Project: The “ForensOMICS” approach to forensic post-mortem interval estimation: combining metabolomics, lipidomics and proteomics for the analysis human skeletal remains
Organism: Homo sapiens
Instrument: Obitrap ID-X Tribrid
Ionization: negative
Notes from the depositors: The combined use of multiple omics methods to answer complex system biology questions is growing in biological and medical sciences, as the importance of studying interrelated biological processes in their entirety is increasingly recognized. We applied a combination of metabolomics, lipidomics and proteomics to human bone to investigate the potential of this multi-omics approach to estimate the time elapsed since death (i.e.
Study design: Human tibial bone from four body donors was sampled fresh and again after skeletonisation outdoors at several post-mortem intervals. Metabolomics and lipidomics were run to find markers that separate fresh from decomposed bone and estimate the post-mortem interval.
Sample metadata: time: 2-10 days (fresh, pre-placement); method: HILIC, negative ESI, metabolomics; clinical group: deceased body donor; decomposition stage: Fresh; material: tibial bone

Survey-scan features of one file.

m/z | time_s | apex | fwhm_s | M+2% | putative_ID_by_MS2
572.429 | 347 | 5.1e6 | 6 | 8 |
733.547 | 353 | 1.8e6 | 7 | 13 |
801.534 | 354 | 2.4e5 | 7 | - |
643.440 | 355 | 3.0e5 | 5 | 11 |
885.546 | 355 | 1.8e5 | 6 | 17 |
763.558 | 365 | 8.8e5 | 7 | 13 |
1068.664 | 366 | 2.9e5 | 5 | 20 |
598.502 | 366 | 1.8e5 | 7 | 10 | C35H68NO6-
951.229 | 369 | 8.2e5 | 5 | 80 |
968.220 | 369 | 2.1e5 | 6 | 76 |
943.199 | 369 | 1.7e5 | 5 | 43 |
559.344 | 380 | 2.3e5 | 91 | - |
906.612 | 382 | 6.9e5 | 5 | 16 | C47H88NO15-
616.350 | 384 | 3.1e5 | 90 | - |
1019.510 | 384 | 1.8e5 | 11 | - |
747.563 | 387 | 4.6e7 | 7 | 12 |
815.550 | 387 | 4.2e6 | 8 | 12 |
883.536 | 387 | 1.0e6 | 9 | 14 |
687.537 | 387 | 7.7e5 | 6 | 13 |
737.535 | 387 | 6.7e5 | 7 | 35 |
1173.756 | 387 | 4.1e5 | 5 | - |
799.527 | 387 | 4.0e5 | 7 | 16 |
805.521 | 387 | 2.5e5 | 9 | - |
753.377 | 387 | 1.9e5 | 5 | - |
741.816 | 387 | 1.9e5 | 5 | - |
877.519 | 387 | 4.4e5 | 8 | 14 |
764.552 | 387 | 2.1e5 | 7 | - |
945.506 | 389 | 2.2e5 | 9 | 13 |
951.523 | 390 | 3.4e5 | 10 | 18 |
1175.769 | 391 | 3.7e5 | 7 | 32 |
659.511 | 392 | 3.4e5 | 6 | 12 |
773.578 | 395 | 1.2e6 | 7 | 11 | SM 36:2;O2, C41H81N2O6P [M+HCOO]-
841.565 | 395 | 1.7e5 | 8 | 16 | C43H83N2NaO10P-
577.445 | 395 | 5.8e5 | 6 | 9 |
623.450 | 397 | 2.5e5 | 5 | 12 |
802.557 | 402 | 2.8e5 | 6 | 13 |
544.448 | 405 | 2.1e6 | 5 | 31 |
571.466 | 405 | 1.4e6 | 5 | - |
668.454 | 405 | 1.0e6 | 4 | 13 |
622.464 | 405 | 2.8e5 | 5 | 7 |
554.476 | 406 | 4.1e6 | 6 | 7 | C33H64NO5-
593.487 | 406 | 1.6e5 | 6 | 8 |
761.578 | 407 | 2.2e5 | 6 | - |
744.560 | 409 | 5.5e5 | 5 | 13 | C41H78NO10-
749.578 | 409 | 7.3e6 | 6 | 12 |
817.565 | 409 | 1.1e6 | 6 | 13 | C41H83N2NaO10P-
953.539 | 409 | 2.2e5 | 7 | 13 |
739.549 | 409 | 1.8e5 | 5 | 35 |
885.552 | 410 | 4.4e5 | 6 | 15 |
580.492 | 412 | 5.5e6 | 5 | 8 | C35H66NO5-
619.503 | 412 | 2.0e5 | 5 | 12 |
570.463 | 413 | 2.5e6 | 6 | - |
597.482 | 413 | 1.6e6 | 6 | 8 |
694.469 | 413 | 1.1e6 | 6 | 16 |
572.461 | 413 | 8.4e5 | 6 | 8 |
648.479 | 413 | 3.9e5 | 5 | 8 | C36H67NNaO7-
593.439 | 413 | 2.9e5 | 5 | 10 |
639.445 | 415 | 2.0e5 | 5 | - |
1025.248 | 417 | 7.2e5 | 5 | 83 |
1043.239 | 417 | 1.7e5 | 5 | 51 |
761.578 | 418 | 2.4e6 | 6 | 14 |
1017.218 | 418 | 1.9e5 | 5 | 47 |
897.552 | 418 | 1.6e5 | 5 | 12 |
829.565 | 418 | 4.0e5 | 6 | 16 |
559.344 | 422 | 2.4e5 | 34 | - |
546.463 | 426 | 1.7e5 | 5 | 29 |
384.933 | 427 | 2.7e5 | 33 | - |
556.492 | 427 | 2.6e5 | 5 | 9 |
514.891 | 427 | 2.5e5 | 19 | - |
606.508 | 427 | 1.8e5 | 6 | - |
681.505 | 427 | 1.6e5 | 6 | - |
416.282 | 428 | 4.6e5 | 6 | - |
452.920 | 428 | 3.2e5 | 17 | - |
485.271 | 428 | 2.5e5 | 5 | - |
684.423 | 428 | 1.8e5 | 8 | - |
403.286 | 428 | 1.8e5 | 8 | - |
405.302 | 428 | 1.5e5 | 10 | - |
377.271 | 428 | 1.2e7 | 6 | 3 |
367.242 | 428 | 1.7e6 | 6 | 35 |
394.261 | 428 | 8.8e5 | 6 | - |
691.534 | 428 | 6.2e5 | 6 | 22 |
455.248 | 428 | 4.2e5 | 6 | 10 |
582.878 | 428 | 1.9e5 | 16 | - |
421.297 | 428 | 1.7e5 | 7 | - |
658.397 | 429 | 6.6e5 | 34 | 19 |
378.916 | 429 | 4.3e5 | 13 | - |
641.373 | 429 | 3.7e5 | 10 | 21 |
805.619 | 429 | 3.7e5 | 9 | 26 |
544.311 | 429 | 3.4e5 | 8 | 14 |
772.483 | 429 | 3.0e5 | 12 | 28 |
731.438 | 429 | 3.0e5 | 52 | 22 |
446.904 | 429 | 2.9e5 | 16 | - |
569.334 | 429 | 2.5e5 | 9 | - |
520.908 | 429 | 1.9e5 | 25 | - |
588.895 | 429 | 1.8e5 | 15 | - |
683.420 | 429 | 3.5e5 | 9 | - |
764.576 | 429 | 1.9e5 | 11 | - |
600.518 | 430 | 1.6e5 | 5 | 11 | C35H70NO6-
508.347 | 431 | 2.5e5 | 70 | - |
530.368 | 432 | 1.7e5 | 76 | - |
489.393 | 435 | 7.9e5 | 7 | 9 | C31H53O4-
568.492 | 435 | 3.2e6 | 5 | 8 | C34H66NO5-
636.479 | 435 | 1.8e5 | 5 | - |
558.463 | 436 | 1.4e6 | 5 | 32 |
585.482 | 436 | 9.2e5 | 5 | 7 |
682.469 | 436 | 6.3e5 | 5 | 16 |
598.502 | 438 | 1.3e6 | 5 | - | C35H68NO6-
588.474 | 438 | 7.2e5 | 5 | 34 |
607.455 | 438 | 6.7e5 | 5 | 10 |
615.492 | 438 | 3.1e5 | 5 | - |
712.480 | 438 | 2.2e5 | 5 | 18 |
763.594 | 439 | 2.7e5 | 5 | - | SM 35:0;O2, C40H83N2O6P [M+HCOO]-
594.508 | 442 | 1.7e5 | 6 | 13 |
563.429 | 443 | 1.9e5 | 5 | - |
778.557 | 444 | 1.5e6 | 5 | 13 |
846.544 | 444 | 2.5e5 | 5 | 18 |
775.594 | 448 | 9.7e6 | 6 | 12 | C42H84N2O8P-
843.580 | 448 | 1.5e6 | 6 | 13 | C43H85N2NaO10P-
765.567 | 448 | 2.8e5 | 6 | 39 |
979.554 | 448 | 2.4e5 | 7 | 16 |
715.569 | 448 | 1.8e5 | 6 | - |
905.551 | 448 | 1.7e5 | 6 | 13 |
804.573 | 448 | 8.1e5 | 6 | 17 |
911.568 | 448 | 5.5e5 | 6 | 14 |
519.403 | 452 | 4.7e5 | 5 | 8 |
473.398 | 452 | 2.6e5 | 5 | 7 |
509.374 | 452 | 2.0e5 | 5 | 29 |
827.625 | 453 | 4.3e5 | 6 | 14 | SM 40:3;O2, C45H87N2O6P [M+HCOO]-
801.609 | 454 | 8.3e5 | 6 | 12 | SM 38:2;O2, C43H85N2O6P [M+HCOO]-
869.596 | 454 | 1.5e5 | 6 | 15 |
951.621 | 454 | 2.2e5 | 5 | 21 |
1099.267 | 456 | 7.0e5 | 5 | 98 |
977.637 | 456 | 1.6e5 | 5 | - |
1091.236 | 456 | 1.8e5 | 5 | 60 |
735.574 | 457 | 1.9e5 | 6 | 13 |
853.640 | 457 | 4.4e5 | 7 | 16 |
481.328 | 458 | 2.7e5 | 33 | - |
733.559 | 458 | 1.5e5 | 5 | - |
761.590 | 459 | 3.5e5 | 8 | - |
830.588 | 459 | 2.4e5 | 5 | 13 | PC 36:2, C44H84NO8P [M+HCOO]-
566.513 | 461 | 1.5e5 | 5 | - |
1109.989 | 463 | 1.6e6 | 5 | 60 |
582.508 | 464 | 6.8e7 | 5 | 8 | C35H68NO5-
572.479 | 464 | 1.2e7 | 7 | 33 |
599.498 | 464 | 4.5e6 | 8 | 9 |
696.485 | 464 | 4.1e6 | 7 | 17 |
650.495 | 464 | 3.0e6 | 6 | 9 |
1120.017 | 464 | 1.4e6 | 4 | 30 |
621.518 | 464 | 8.0e5 | 7 | 9 |
536.502 | 464 | 5.4e5 | 5 | 11 |
730.436 | 464 | 4.7e5 | 53 | - |
676.516 | 464 | 2.9e5 | 6 | - |
694.490 | 464 | 2.3e5 | 6 | - |
634.471 | 464 | 2.1e5 | 5 | - |
648.485 | 464 | 2.0e5 | 7 | - |
595.485 | 464 | 1.9e5 | 7 | - |
626.534 | 464 | 1.8e5 | 6 | - |
712.465 | 464 | 1.6e5 | 5 | - |
578.551 | 465 | 1.9e5 | 4 | - |
586.502 | 465 | 1.7e5 | 3 | - |
845.596 | 466 | 2.7e5 | 6 | 14 |
748.573 | 466 | 1.9e5 | 6 | - |
777.609 | 466 | 1.8e6 | 5 | 14 | SM 36:0;O2, C41H85N2O6P [M+HCOO]-
699.491 | 466 | 1.6e5 | 7 | - |
787.606 | 469 | 3.1e5 | 6 | - |
873.666 | 469 | 1.5e5 | 6 | - |
608.523 | 471 | 2.0e6 | 6 | 9 | C37H70NO5-
598.494 | 471 | 1.0e6 | 5 | - |
625.513 | 471 | 5.0e5 | 5 | - |
722.500 | 471 | 3.5e5 | 5 | 17 |
763.573 | 471 | 3.2e5 | 32 | - |
762.562 | 471 | 2.0e5 | 6 | - |
508.347 | 472 | 2.0e5 | 10 | - |
559.344 | 473 | 2.7e5 | 10 | - |
789.610 | 474 | 3.7e5 | 5 | 17 |
545.455 | 474 | 2.5e5 | 4 | - |
356.279 | 476 | 1.8e5 | 5 | - |
604.456 | 476 | 2.2e5 | 5 | - |
841.640 | 477 | 2.2e5 | 6 | 18 | C47H90N2O8P-
790.594 | 480 | 2.0e5 | 6 | 18 |
596.523 | 481 | 3.9e5 | 6 | 8 | C36H70NO5-
586.494 | 481 | 1.5e5 | 5 | - |
607.455 | 482 | 2.3e5 | 5 | - |
652.511 | 482 | 3.8e5 | 5 | 8 |
584.523 | 483 | 5.4e6 | 5 | 8 |
574.495 | 483 | 2.2e6 | 5 | 31 |
601.513 | 483 | 9.6e5 | 5 | 10 |
698.500 | 483 | 8.5e5 | 5 | 14 |
623.534 | 483 | 1.7e5 | 4 | 12 |
581.524 | 483 | 2.9e5 | 4 | - |
581.432 | 484 | 3.5e5 | 5 | 30 |
705.437 | 484 | 1.7e5 | 5 | 20 |
608.453 | 484 | 1.7e5 | 7 | - |
591.460 | 485 | 2.8e5 | 5 | 8 |
481.328 | 486 | 3.1e5 | 58 | - |
369.239 | 486 | 1.7e5 | 58 | - |
973.730 | 487 | 1.6e5 | 17 | - |
1174.286 | 489 | 6.8e5 | 5 | 69 |
1173.285 | 489 | 5.7e5 | 5 | - |
1164.257 | 489 | 1.6e5 | 5 | 93 |
596.523 | 490 | 2.2e6 | 5 | 8 | C36H70NO5-
586.495 | 490 | 1.2e6 | 5 | 30 |
613.513 | 490 | 5.4e5 | 5 | 8 |
710.500 | 490 | 3.6e5 | 5 | 18 |
514.891 | 490 | 2.2e5 | 48 | - |
664.511 | 490 | 1.5e5 | 5 | - | C37H71NNaO7-
584.523 | 493 | 4.5e5 | 5 | 7 |
574.495 | 493 | 2.0e5 | 5 | 29 |
806.587 | 494 | 3.4e5 | 5 | 17 | PC 34:0, C42H84NO8P [M+HCOO]-
563.339 | 494 | 2.5e5 | 5 | 15 |
965.614 | 495 | 1.5e5 | 4 | 19 |
832.603 | 497 | 2.5e5 | 5 | 16 |
939.599 | 498 | 2.4e5 | 5 | 20 |
803.625 | 498 | 4.4e6 | 6 | - | C44H88N2O8P-
473.398 | 498 | 1.4e6 | 5 | 7 | C31H53O3-
871.612 | 498 | 7.8e5 | 6 | 17 | C45H89N2NaO10P-
763.606 | 498 | 6.1e5 | 5 | 14 |
855.656 | 500 | 8.3e6 | 6 | 16 | C47H91N2O6P [M+HCOO]-
991.630 | 500 | 4.1e5 | 6 | 16 |
1059.617 | 500 | 1.9e5 | 6 | 22 |
913.611 | 500 | 1.7e5 | 7 | 32 |
923.643 | 501 | 1.4e6 | 6 | 17 |
845.627 | 501 | 2.9e5 | 6 | 33 |
985.613 | 501 | 1.8e5 | 6 | 19 |
658.397 | 502 | 4.6e5 | 85 | - |
829.641 | 503 | 4.2e6 | 5 | 15 | C46H90N2O8P-
965.614 | 503 | 2.7e5 | 5 | 17 |
897.627 | 503 | 6.6e5 | 6 | 16 | C47H91N2NaO10P-
491.357 | 504 | 6.7e6 | 84 | 8 |
730.436 | 504 | 6.3e5 | 69 | 32 |
641.373 | 504 | 3.5e5 | 47 | 23 |
616.350 | 504 | 2.5e5 | 86 | - |
763.606 | 506 | 6.4e5 | 5 | 16 |
598.539 | 506 | 2.0e5 | 6 | - |
789.622 | 509 | 1.0e6 | 5 | 14 | C48H85O8-
681.508 | 509 | 1.5e5 | 11 | - |
594.544 | 512 | 3.0e5 | 5 | 11 |
653.489 | 513 | 2.1e5 | 6 | 34 |
674.462 | 513 | 1.8e5 | 4 | 13 |
678.526 | 513 | 4.3e5 | 6 | 9 | C38H73NNaO7-
800.622 | 513 | 1.9e5 | 5 | 17 |
610.539 | 514 | 1.1e7 | 5 | 9 | C37H72NO5-
600.510 | 514 | 3.2e6 | 5 | 33 |
627.529 | 514 | 1.0e6 | 6 | 9 |
724.516 | 514 | 7.7e5 | 5 | 20 |
452.920 | 514 | 2.0e5 | 34 | - |
649.550 | 514 | 2.0e5 | 5 | 13 |
707.525 | 515 | 1.6e5 | 6 | - |
875.682 | 516 | 3.4e5 | 6 | - |
743.580 | 517 | 8.4e5 | 13 | 16 |
857.671 | 517 | 3.8e5 | 8 | 17 | SM 42:2;O2, C47H93N2O6P [M+HCOO]-
843.656 | 517 | 1.6e6 | 6 | 14 | C47H92N2O8P-
911.643 | 517 | 2.8e5 | 5 | 14 |
965.723 | 518 | 1.8e5 | 20 | - |
662.570 | 519 | 4.1e5 | 7 | 14 | C41H76NO5-
1178.773 | 519 | 4.0e5 | 5 | 27 |
652.542 | 519 | 1.8e5 | 8 | - |
923.715 | 519 | 1.8e5 | 8 | 22 |
636.555 | 519 | 1.0e6 | 5 | 10 | C39H74NO5-
653.545 | 519 | 2.3e5 | 6 | 14 |
626.526 | 520 | 4.1e5 | 6 | - |
817.641 | 521 | 1.1e6 | 5 | 13 | SM 39:1;O2, C44H89N2O6P [M+HCOO]-
632.487 | 521 | 3.1e5 | 5 | 11 |
356.279 | 521 | 2.4e5 | 5 | - |
885.627 | 521 | 2.0e5 | 5 | 16 |
991.740 | 521 | 1.5e5 | 21 | - |
949.730 | 521 | 4.0e5 | 16 | 26 |
678.557 | 521 | 2.0e5 | 9 | 33 |
688.586 | 522 | 4.1e5 | 9 | 13 |
1152.757 | 522 | 2.6e5 | 6 | 26 | C59H110NO20-
975.746 | 526 | 4.3e5 | 9 | - |
367.242 | 527 | 4.4e5 | 60 | - |
708.612 | 528 | 2.8e5 | 5 | 11 |
624.554 | 528 | 1.8e5 | 5 | - |
612.554 | 530 | 1.0e6 | 5 | 10 |
602.526 | 530 | 5.1e5 | 5 | 34 |
629.545 | 530 | 1.8e5 | 5 | - |
743.580 | 530 | 1.8e5 | 6 | 18 |
682.596 | 530 | 2.0e5 | 5 | - |
1016.721 | 531 | 1.0e6 | 5 | 21 | C55H102NO15-
609.555 | 531 | 5.7e5 | 5 | 9 |
599.526 | 531 | 2.5e5 | 4 | 29 |
1084.708 | 531 | 2.2e5 | 5 | 20 | C56H103NNaO17-
753.544 | 533 | 1.7e5 | 22 | - |
990.705 | 534 | 6.9e5 | 5 | 20 |
614.526 | 535 | 1.5e5 | 4 | 27 |
624.554 | 537 | 5.1e5 | 5 | 9 |
1061.632 | 537 | 3.2e5 | 6 | 22 |
857.672 | 538 | 2.5e7 | 5 | 16 | C48H94N2O8P-
925.659 | 538 | 3.6e6 | 5 | 18 |
993.645 | 538 | 1.0e6 | 6 | 18 |
847.643 | 538 | 7.8e5 | 5 | 43 |
797.647 | 538 | 5.1e5 | 5 | 14 |
987.628 | 538 | 4.7e5 | 6 | 21 |
915.630 | 538 | 4.0e5 | 5 | 35 |
1055.615 | 538 | 2.8e5 | 5 | 23 |
983.616 | 538 | 1.8e5 | 6 | 39 |
909.636 | 538 | 1.6e5 | 4 | 16 |
676.586 | 539 | 2.7e5 | 5 | 9 |
831.657 | 541 | 1.5e7 | 6 | 15 |
899.643 | 541 | 2.2e6 | 6 | 17 |
772.483 | 541 | 5.8e5 | 72 | - |
821.628 | 541 | 4.6e5 | 6 | 46 |
743.580 | 541 | 4.3e5 | 6 | 18 |
771.631 | 541 | 3.1e5 | 6 | 11 |
889.614 | 541 | 2.4e5 | 5 | 43 |
883.686 | 541 | 2.0e5 | 6 | 18 | SM 44:3;O2, C49H95N2O6P [M+HCOO]-
650.570 | 541 | 1.6e5 | 6 | 13 |
967.630 | 542 | 6.5e5 | 6 | 19 |
1035.617 | 542 | 2.4e5 | 6 | 21 |
769.620 | 542 | 2.1e5 | 6 | - |
1029.600 | 542 | 1.7e5 | 6 | 26 |
961.613 | 542 | 2.8e5 | 6 | 19 |
951.746 | 546 | 7.0e5 | 7 | 20 |
655.505 | 548 | 3.3e5 | 6 | 37 |
967.739 | 548 | 2.9e5 | 18 | 28 |
993.756 | 550 | 2.8e5 | 16 | - |
867.652 | 550 | 2.4e5 | 5 | 14 |
665.533 | 550 | 2.2e5 | 5 | - |
709.540 | 550 | 1.9e5 | 6 | 11 |
871.687 | 550 | 3.5e5 | 6 | 21 | SM 43:2;O2, C48H95N2O6P [M+HCOO]-
854.669 | 551 | 8.9e5 | 5 | 18 | C49H92NO10-
683.420 | 551 | 4.3e5 | 69 | - |
922.656 | 551 | 1.8e5 | 5 | 17 |
844.639 | 552 | 2.3e5 | 5 | 36 |
774.484 | 552 | 1.8e5 | 41 | - |
859.686 | 553 | 1.4e6 | 5 | 17 |
927.674 | 553 | 2.6e5 | 6 | - | C49H97N2NaO10P-
828.654 | 554 | 1.1e6 | 5 | 15 |
818.625 | 554 | 2.5e5 | 5 | 43 |
896.640 | 554 | 2.2e5 | 5 | 19 |
833.671 | 555 | 1.0e6 | 5 | 14 | SM 40:0;O2, C45H93N2O6P [M+HCOO]-
622.575 | 556 | 5.3e5 | 5 | 12 |
901.659 | 556 | 1.9e5 | 5 | 17 | C47H95N2NaO10P-
977.761 | 557 | 1.1e6 | 14 | 20 |
655.560 | 557 | 9.0e5 | 10 | - |
753.547 | 557 | 3.9e5 | 6 | - |
638.570 | 557 | 5.4e6 | 5 | 10 |
628.541 | 557 | 1.8e6 | 5 | 35 |
752.547 | 557 | 4.1e5 | 5 | - |
706.557 | 557 | 3.0e5 | 5 | - |
384.933 | 557 | 2.1e5 | 33 | - |
674.607 | 558 | 1.7e5 | 6 | - |
690.601 | 558 | 8.8e6 | 5 | 12 | C43H80NO5-
680.573 | 558 | 2.9e6 | 6 | 38 |
707.591 | 558 | 9.0e5 | 6 | 12 |
804.578 | 558 | 5.5e5 | 6 | 17 |
758.589 | 558 | 5.2e5 | 6 | 13 | C44H81NNaO7-
1180.788 | 560 | 2.9e5 | 5 | 31 | C61H114NO20-
664.586 | 561 | 4.6e6 | 5 | 12 | C41H78NO5-
845.671 | 561 | 3.6e6 | 5 | 16 | C46H93N2O6P [M+HCOO]-
654.557 | 561 | 1.6e6 | 6 | - |
913.658 | 561 | 6.2e5 | 5 | 16 | C48H95N2NaO10P-
656.557 | 561 | 5.2e5 | 11 | 12 |
778.562 | 561 | 2.7e5 | 6 | - |
732.573 | 561 | 2.6e5 | 6 | - | C42H79NNaO7-
981.645 | 561 | 2.0e5 | 5 | 22 |
527.444 | 567 | 1.5e7 | 5 | 8 | C35H59O3-
452.920 | 567 | 1.8e5 | 33 | - |
514.891 | 568 | 2.2e5 | 32 | - |
1018.736 | 571 | 1.2e6 | 5 | 22 | C55H104NO15-
710.627 | 571 | 9.2e5 | 5 | 13 |
700.598 | 571 | 4.0e5 | 5 | 37 |
640.586 | 571 | 3.3e5 | 5 | 9 |
446.904 | 571 | 2.6e5 | 33 | - |
1086.724 | 571 | 2.9e5 | 5 | 27 | C56H105NNaO17-
842.668 | 572 | 4.5e5 | 5 | 16 | C48H92NO10-
692.616 | 573 | 2.4e5 | 7 | - |
637.586 | 573 | 2.8e5 | 5 | 11 |
795.591 | 573 | 2.0e5 | 29 | - |
684.611 | 573 | 1.9e5 | 5 | 15 |
678.601 | 574 | 1.9e6 | 5 | 12 | C42H80NO5-
668.573 | 574 | 8.5e5 | 5 | 38 |
695.591 | 574 | 2.6e5 | 5 | 12 |
792.578 | 574 | 1.5e5 | 5 | 18 |
929.703 | 575 | 2.1e5 | 8 | - |
885.702 | 575 | 3.4e5 | 5 | 18 |
582.878 | 575 | 1.5e5 | 31 | - |
642.557 | 576 | 5.5e5 | 4 | 30 |
682.592 | 576 | 1.5e5 | 8 | - |
652.586 | 577 | 1.5e6 | 6 | 11 |
955.719 | 578 | 2.6e5 | 17 | - |
859.687 | 579 | 1.8e7 | 6 | 16 |
849.659 | 579 | 6.4e5 | 6 | 44 |
917.646 | 579 | 3.0e5 | 6 | 38 |
927.674 | 580 | 3.0e6 | 6 | 17 | C49H97N2NaO10P-
995.661 | 580 | 9.1e5 | 6 | 16 |
989.644 | 580 | 4.2e5 | 6 | 21 |
799.662 | 580 | 3.9e5 | 5 | 16 |
1063.648 | 580 | 3.1e5 | 7 | 18 |
1057.631 | 580 | 2.7e5 | 6 | 22 |
979.777 | 580 | 1.8e5 | 6 | 21 |
872.679 | 580 | 1.7e5 | 5 | 17 |
985.633 | 580 | 1.7e5 | 6 | 44 |
956.723 | 580 | 1.7e5 | 18 | - |
771.636 | 582 | 2.2e5 | 6 | 16 |
691.534 | 585 | 5.1e5 | 131 | - |
807.622 | 585 | 3.0e5 | 49 | - |
856.684 | 589 | 1.3e6 | 5 | 18 | C49H94NO10-
846.655 | 589 | 3.1e5 | 5 | 45 |
